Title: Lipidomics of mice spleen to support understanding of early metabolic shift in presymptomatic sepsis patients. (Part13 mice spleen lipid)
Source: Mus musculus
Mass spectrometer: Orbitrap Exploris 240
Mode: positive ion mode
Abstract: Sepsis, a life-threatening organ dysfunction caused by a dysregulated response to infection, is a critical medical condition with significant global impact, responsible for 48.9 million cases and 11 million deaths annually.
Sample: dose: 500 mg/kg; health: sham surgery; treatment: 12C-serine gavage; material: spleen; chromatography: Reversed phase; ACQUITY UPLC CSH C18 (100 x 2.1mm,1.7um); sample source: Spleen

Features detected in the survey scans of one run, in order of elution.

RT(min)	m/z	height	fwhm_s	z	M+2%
14.22	299.062	9.1e5	3	-	-
14.22	870.695	7.4e5	7	1	-
14.22	268.978	5.9e5	3	-	-
14.22	227.451	5.1e5	3	-	-
14.22	484.384	3.2e5	18	-	-
14.22	520.333	3.2e5	7	-	-
14.22	445.120	2.8e5	10	-	-
14.22	1447.380	2.8e5	7	-	-
14.22	285.010	2.5e5	3	-	-
14.22	297.082	2.4e5	37	-	-
14.22	716.437	2.4e5	48	-	-
14.23	905.667	4.0e5	3	-	-
14.23	1148.315	3.8e5	9	1	95
14.23	1007.735	3.0e5	6	-	-
14.23	1268.341	2.9e5	12	-	-
14.23	220.935	2.4e5	14	-	-
14.24	1283.368	7.8e5	10	-	-
14.24	1201.075	3.5e5	3	-	-
14.24	710.518	3.0e5	19	-	-
14.24	1447.258	2.1e5	9	-	-
14.25	274.274	2.1e5	18	-	-
14.26	656.619	2.1e6	4	1	-
14.26	642.603	1.9e6	3	1	-
14.26	597.545	1.3e6	4	1	-
14.26	750.407	1.3e6	5	1	50
14.26	687.515	1.3e6	4	1	-
14.26	341.305	1.2e6	3	1	-
14.26	313.274	1.1e6	4	-	-
14.26	1232.040	8.9e5	4	1	44
14.26	640.588	8.3e5	5	1	-
14.26	681.498	7.3e5	3	1	-
14.26	670.635	6.5e5	3	1	-
14.26	1211.109	4.9e5	3	-	-
14.26	677.486	4.8e5	3	-	-
14.26	920.710	4.7e5	3	-	-
14.26	1162.346	3.8e5	3	-	-
14.26	549.507	2.6e5	25	-	-
14.26	817.471	2.5e5	3	-	-
14.26	1285.363	2.5e5	3	-	-
14.26	755.501	2.4e5	3	-	-
14.26	674.608	1.9e5	3	-	-
14.27	1326.321	1.2e6	5	-	-
14.27	778.588	7.9e5	12	1	-
14.27	749.485	4.6e5	3	-	-
14.27	1310.300	3.3e5	5	-	-
14.27	1308.301	3.1e5	3	-	-
14.27	705.505	2.2e5	3	-	-
14.27	653.548	1.9e5	3	-	-
14.27	710.393	1.9e5	12	-	-
14.27	813.687	1.8e5	3	-	-
14.28	894.695	1.2e6	5	1	26
14.28	1098.322	3.1e5	3	1	-
14.28	1368.270	2.9e5	10	-	-
14.28	1391.191	2.6e5	7	-	-
14.28	1273.253	2.4e5	15	-	-
14.28	992.740	1.8e5	3	-	-
14.28	761.464	1.8e5	11	-	-
14.28	1357.833	1.8e5	3	-	-
14.28	331.248	1.7e5	51	-	-
14.29	1112.340	1.4e6	4	1	-
14.29	1084.304	4.6e5	5	1	91
14.29	1100.322	4.1e5	5	1	-
14.29	1160.287	3.2e5	9	1	-
14.29	432.280	2.7e5	55	-	-
14.29	1284.277	2.4e5	6	-	-
14.29	1343.333	2.2e5	5	-	-
14.29	756.634	2.2e5	7	-	-
14.29	840.126	1.8e5	7	-	-
14.30	721.596	1.6e6	4	1	14
14.30	1156.387	1.5e6	4	1	75
14.30	1142.383	1.4e6	3	1	-
14.30	716.640	9.9e5	4	1	-
14.30	1155.382	9.6e5	4	-	-
14.30	1115.516	4.8e5	3	1	-
14.30	645.544	4.2e5	5	-	-
14.30	1141.365	3.9e5	3	-	-
14.30	1146.265	3.6e5	9	1	-
14.30	681.604	2.9e5	3	-	-
14.30	1123.241	2.8e5	11	-	-
14.30	963.713	1.9e5	5	2	-
14.32	772.698	3.1e5	4	-	-
14.32	1037.268	2.9e5	3	-	-
14.32	681.484	2.8e5	34	-	-
14.32	1039.266	2.6e5	3	-	-
14.32	268.978	2.3e5	3	-	-
14.32	760.222	2.2e5	10	-	-
14.32	625.237	2.1e5	11	-	-
14.32	748.544	1.8e5	9	-	-
14.32	776.572	1.8e5	3	-	-
14.33	744.593	1.7e6	4	1	18
14.33	749.548	1.1e6	3	-	-
14.33	1186.358	9.2e5	3	1	-
14.33	765.522	5.1e5	3	1	-
14.33	952.286	2.4e5	3	-	-
14.33	951.287	2.3e5	3	-	-
14.33	770.258	1.8e5	3	-	-
14.34	1010.324	4.7e5	3	1	95
14.34	772.623	4.4e5	4	1	-
14.34	800.655	3.8e5	4	1	-
14.34	1282.302	3.5e5	3	-	-
14.34	786.640	3.4e5	3	-	-
14.34	727.567	2.8e5	3	-	-
14.35	774.357	6.6e5	3	1	-
14.37	870.695	9.3e5	5	1	14
14.37	772.274	9.1e5	4	1	66
14.37	693.689	8.3e5	3	1	-
14.37	735.733	3.2e5	3	-	-
14.37	738.597	3.1e5	3	-	-
14.37	728.568	2.4e5	5	1	-
14.37	732.582	2.1e5	3	-	-
14.37	580.603	2.0e5	3	-	-
14.38	1318.232	1.7e6	3	1	43
14.38	1478.241	6.1e5	33	-	-
14.38	706.682	5.3e5	4	-	-
14.38	749.750	4.4e5	3	1	-
14.38	1472.340	3.0e5	23	-	-
14.38	692.665	2.5e5	3	-	-
14.38	941.700	2.3e5	5	2	-
14.38	1280.371	1.8e5	4	-	-
14.38	802.631	1.7e5	3	-	-
14.39	892.244	1.5e6	4	1	74
14.39	1292.215	3.5e5	3	1	-
14.39	1282.371	2.3e5	5	1	-
14.39	1371.271	2.3e5	5	-	-
14.40	695.702	2.0e6	4	1	14
14.40	604.603	1.7e6	4	1	9
14.40	660.570	5.3e5	4	1	-
14.40	656.583	4.5e5	7	1	-
14.40	1233.273	3.5e5	3	1	-
14.40	681.689	3.2e5	3	-	-
14.40	1232.275	2.9e5	3	-	-
14.40	1354.256	2.6e5	15	-	-
14.40	758.222	2.1e5	16	-	-
14.40	712.645	2.1e5	12	-	-
14.40	902.664	2.0e5	3	-	-
14.40	684.614	1.7e5	7	-	-
14.41	817.715	4.4e5	5	1	-
14.41	850.654	4.0e5	3	1	62
14.41	794.687	3.5e5	4	1	-
14.41	1177.210	3.4e5	6	1	71
14.41	1333.224	2.2e5	15	-	-
14.42	1473.339	4.2e5	22	-	-
14.42	661.538	2.2e5	6	-	-
14.44	1206.293	2.0e6	5	1	-
14.44	906.259	1.6e6	4	1	87
14.44	1264.355	1.3e6	4	1	50
14.44	1262.355	8.7e5	4	1	-
14.44	1476.240	4.0e5	21	1	-
14.44	344.228	2.5e5	18	-	-
14.44	473.377	2.3e5	5	-	-
14.44	674.645	2.0e5	3	-	-
14.44	696.626	1.8e5	3	-	-
14.45	288.922	7.7e5	55	-	-
14.45	359.029	5.8e5	3	-	-
14.45	1395.399	5.6e5	4	-	-
14.45	1479.242	4.7e5	26	1	51
14.45	572.437	3.7e5	4	-	-
14.45	526.431	3.5e5	443	-	-
14.45	268.979	3.4e5	3	-	-
14.45	512.416	3.2e5	65	-	-
14.45	1441.456	3.1e5	3	-	-
14.45	556.442	3.0e5	58	-	-
14.45	784.666	2.7e5	10	-	-
14.45	1383.395	2.5e5	3	1	-
14.45	342.353	2.4e5	3	-	-
14.45	476.306	2.3e5	22	-	-
14.45	540.447	2.2e5	395	-	-
14.45	682.180	2.0e5	8	-	-
14.45	487.393	1.9e5	5	-	-
14.45	342.852	1.7e5	3	-	-
14.45	724.043	1.7e5	9	-	-
14.46	1382.290	1.8e6	16	1	-
14.46	1369.165	1.7e6	3	1	87
14.46	1409.410	1.5e6	4	-	-
14.46	1370.208	1.5e6	3	1	59
14.46	1368.165	1.2e6	3	-	-
14.46	1389.309	1.2e6	4	1	-
14.46	1371.602	1.0e6	3	-	-
14.46	1368.604	9.3e5	3	-	-
14.46	1369.560	8.8e5	5	-	-
14.46	1335.349	7.4e5	5	1	57
14.46	1369.104	5.9e5	3	2	-
14.46	1369.667	5.0e5	3	-	-
14.46	355.070	4.9e5	4	-	-
14.46	1126.392	4.9e5	3	1	98
14.46	1333.343	4.8e5	3	1	-
14.46	1112.343	4.6e5	3	1	-
14.46	299.062	4.6e5	4	-	-
14.46	820.263	4.2e5	3	-	-
14.46	304.300	4.2e5	37	1	-
14.46	1353.363	4.2e5	3	1	-
14.46	1388.288	4.0e5	10	-	-
14.46	1470.452	3.8e5	3	-	-
14.46	897.669	3.2e5	5	-	-
14.46	1439.459	3.1e5	3	-	-
14.46	818.263	3.0e5	3	-	-
14.46	285.010	2.9e5	3	-	-
14.46	819.262	2.7e5	3	-	-
14.46	242.121	2.7e5	22	-	-
14.46	342.103	2.5e5	3	-	-
14.46	440.358	2.5e5	67	-	-
14.46	342.602	2.4e5	3	-	-
14.46	327.201	2.3e5	10	-	-
14.46	514.395	2.2e5	21	-	-
14.46	1419.391	2.2e5	3	-	-
14.46	1086.307	2.1e5	5	-	-
14.46	602.448	1.9e5	18	-	-
14.46	1192.258	1.9e5	19	-	-
14.46	686.505	1.9e5	5	-	-
14.46	499.314	1.8e5	8	-	-
14.46	849.519	1.8e5	8	-	-
14.46	598.453	1.7e5	13	-	-
14.47	452.395	3.3e5	16	-	-
14.47	698.256	3.1e5	22	-	-
14.47	220.935	2.3e5	55	-	-
14.47	720.875	2.1e5	8	-	-
14.47	896.710	2.0e5	9	-	-
14.47	1084.306	1.7e5	3	-	-
14.48	1100.214	2.7e5	7	-	-
14.48	278.893	2.5e5	21	-	-
14.48	702.535	1.8e5	5	-	-
14.49	829.716	3.9e5	5	-	-
14.49	1101.214	3.0e5	7	1	49
14.51	830.698	3.2e5	6	-	-
14.52	1040.246	3.7e5	4	1	88
14.53	1327.322	6.5e5	18	1	-
14.53	1309.301	3.3e5	11	-	-
14.53	1234.362	2.5e5	3	1	-
14.53	1311.302	2.3e5	20	-	-
14.55	592.676	1.7e6	4	1	11
14.55	804.684	2.1e5	7	1	-
14.56	1322.322	1.7e6	18	1	-
14.56	962.322	5.6e5	3	1	67
14.57	672.627	1.2e6	4	1	10
14.57	1359.311	6.1e5	22	1	-
14.57	723.734	4.3e5	4	1	-
14.57	1368.275	2.0e5	4	1	103
14.57	688.600	1.7e5	3	-	-
14.58	844.277	3.4e5	4	-	-
14.58	845.277	3.0e5	3	-	-
14.58	569.434	2.6e5	16	-	-
14.58	759.228	2.1e5	4	-	-
14.58	847.279	2.1e5	3	-	-
14.58	1329.319	1.7e5	11	-	-
14.59	890.319	1.7e6	4	1	73
14.59	1230.404	1.2e6	3	1	88
14.59	1216.401	1.0e6	3	1	97
14.59	1229.400	6.3e5	5	-	-
14.59	624.629	4.4e5	3	1	-
14.59	1112.288	2.5e5	3	-	-
14.59	1296.285	2.3e5	17	-	-
14.59	1294.285	2.1e5	22	-	-
14.59	1431.376	2.0e5	9	-	-
14.59	646.610	1.9e5	3	-	-
14.60	1215.383	2.4e5	4	-	-
14.60	839.622	2.0e5	4	-	-
14.61	832.279	4.2e5	3	1	80
14.61	1355.336	2.7e5	5	-	-
14.61	1354.335	1.8e5	3	-	-
14.62	1205.315	1.7e6	4	-	-
14.62	1204.313	1.4e6	4	-	-
14.62	1262.361	1.3e6	4	1	100
14.62	1261.376	5.7e5	3	-	-
14.62	1260.377	4.5e5	3	-	-
14.62	1130.331	3.9e5	4	1	99
14.62	1248.337	2.5e5	5	1	67
14.62	1247.341	1.7e5	5	-	-
14.63	662.645	2.3e5	3	-	-
14.64	1085.346	2.8e5	3	1	-
14.64	1084.347	2.3e5	3	-	-
14.66	709.719	6.9e5	3	1	-
14.66	848.698	2.0e5	7	-	-
14.67	636.629	1.9e6	4	1	-
14.67	658.611	1.5e6	4	1	9
14.67	1057.276	9.7e5	4	1	62
14.67	1056.277	9.1e5	4	-	-
14.67	618.619	6.9e5	4	1	-
14.67	528.411	2.2e5	103	-	-
14.67	558.422	2.1e5	67	-	-
14.67	674.586	1.9e5	3	-	-
14.67	543.340	1.9e5	15	2	-
14.68	1484.436	1.8e6	4	1	-
14.68	1417.278	1.0e6	32	1	96
14.68	1443.166	8.7e5	4	1	83
14.68	1443.641	7.4e5	3	1	-
14.68	1443.218	7.3e5	3	1	-
14.68	1483.427	6.7e5	4	-	-
14.68	1463.326	5.8e5	4	1	-
14.68	1446.208	5.7e5	3	-	-
14.68	1442.167	5.5e5	3	-	-
14.68	1446.637	5.5e5	3	-	-
14.68	1412.372	3.9e5	9	-	-
14.68	1469.422	3.7e5	4	-	-
14.68	1443.097	3.5e5	3	2	-
14.68	1148.329	3.1e5	3	1	-
14.68	299.062	2.8e5	5	-	-
14.68	1072.307	2.8e5	3	-	-
14.68	355.070	2.4e5	4	-	-
14.68	1427.385	2.4e5	3	1	-
14.68	1074.309	2.1e5	5	-	-
14.68	359.029	2.0e5	4	-	-
14.68	533.280	2.0e5	9	-	-
14.68	1220.341	2.0e5	4	-	-
14.68	1446.094	2.0e5	3	-	-
14.68	778.916	1.8e5	16	-	-
14.69	846.695	7.7e5	5	1	-
14.69	368.425	3.5e5	82	-	-
14.69	1407.362	3.2e5	3	1	106
14.69	424.363	2.4e5	66	1	-
14.70	1416.277	6.9e5	24	-	-
14.71	872.709	3.5e5	9	1	-
14.72	1356.317	5.3e5	22	1	-
14.72	1361.308	2.4e5	25	-	-
14.72	896.712	1.8e5	3	1	-
14.74	967.264	7.6e5	3	1	47
14.74	996.310	3.2e5	4	1	87
14.74	1200.410	2.9e5	4	1	-
14.74	1186.376	2.1e5	3	1	-
14.75	966.263	7.5e5	3	-	-
14.75	1413.373	4.2e5	9	1	95
14.76	625.577	6.1e5	3	1	-
14.76	846.293	5.1e5	3	1	68
14.76	732.540	2.7e5	7	1	-
14.78	607.566	1.8e6	4	1	9
14.78	684.650	1.5e6	4	1	14
14.78	670.634	1.2e6	4	1	-
14.78	341.305	1.0e6	4	1	-
14.78	715.546	6.5e5	4	1	-
14.78	698.666	5.7e5	4	1	-
14.78	1288.102	4.8e5	3	1	47
14.78	1472.336	4.3e5	7	1	-
14.78	709.528	3.8e5	4	1	-
14.78	705.518	3.4e5	5	1	-
14.78	777.516	2.5e5	3	-	-
14.78	1422.274	2.1e5	37	-	-
14.78	1041.245	1.9e5	5	-	-
14.78	845.503	1.7e5	3	-	-
14.78	783.533	1.7e5	4	-	-
14.83	1209.292	1.5e6	6	1	35
14.83	688.639	4.1e5	4	1	-
14.83	908.790	2.3e5	7	1	-
14.84	1368.183	9.9e5	4	1	-
14.84	1304.422	8.2e5	3	1	101
14.84	1424.246	6.4e5	4	1	-
14.84	1303.420	5.3e5	3	-	-
14.84	1249.235	3.1e5	4	-	-
14.84	802.389	3.0e5	3	-	-
14.84	1263.586	2.8e5	3	-	-
14.84	707.739	2.1e5	3	-	-
14.85	1290.419	7.2e5	3	1	109
14.85	1161.183	4.4e5	3	1	29
14.85	1250.235	4.3e5	4	1	93
14.85	1285.321	3.3e5	3	1	-
14.85	1328.320	3.2e5	5	1	-
14.85	1159.184	3.0e5	4	1	-
14.85	634.647	2.8e5	7	1	-
14.85	996.310	2.2e5	3	1	77
14.85	1429.348	2.0e5	3	1	84
14.86	1459.232	2.1e6	11	1	100
14.86	1458.231	1.5e6	12	-	-
14.86	1295.287	3.3e5	6	1	70
14.86	1294.288	2.5e5	6	-	-
14.86	676.661	1.7e5	3	-	-
14.87	1204.347	2.2e5	3	1	-
14.88	1279.333	9.2e5	4	1	84
14.88	1278.333	7.0e5	4	-	-
14.88	1036.342	4.4e5	3	1	89
14.88	684.614	4.1e5	9	1	-
14.88	1335.395	3.0e5	3	-	-
14.88	1334.395	2.3e5	3	-	-
14.88	689.569	2.1e5	8	1	-
14.90	688.601	4.9e5	4	1	-
14.91	632.634	1.5e6	4	1	-
14.91	723.734	1.5e6	4	1	16
14.91	709.720	3.0e5	4	-	-
14.91	1416.372	2.0e5	11	1	-
14.92	965.339	1.0e6	3	1	54
14.92	964.338	9.5e5	3	-	-
14.92	1159.363	2.2e5	3	1	-
14.92	919.299	1.8e5	3	1	-
14.93	828.650	2.1e5	4	1	-
14.93	918.297	1.7e5	3	-	-
14.94	732.617	1.1e6	5	1	18
14.94	788.678	5.7e5	7	1	18
14.94	786.701	4.9e5	6	1	-
14.94	753.546	4.2e5	5	1	26
14.94	757.649	3.2e5	7	-	-
14.95	738.550	1.3e6	24	1	19
14.95	1364.279	1.2e6	5	1	-
14.95	800.716	6.0e5	7	1	-
14.96	1146.326	6.1e5	5	1	-
14.97	833.584	1.3e6	4	1	24
14.97	814.662	6.5e5	4	-	-
14.97	841.691	5.4e5	3	-	-
14.97	816.602	3.2e5	5	-	-
14.97	794.620	2.9e5	4	-	-
14.97	1339.301	2.3e5	6	-	-
14.97	793.615	1.7e5	4	-	-
14.98	1398.266	8.8e5	15	1	-
14.98	1455.330	4.6e5	17	1	-
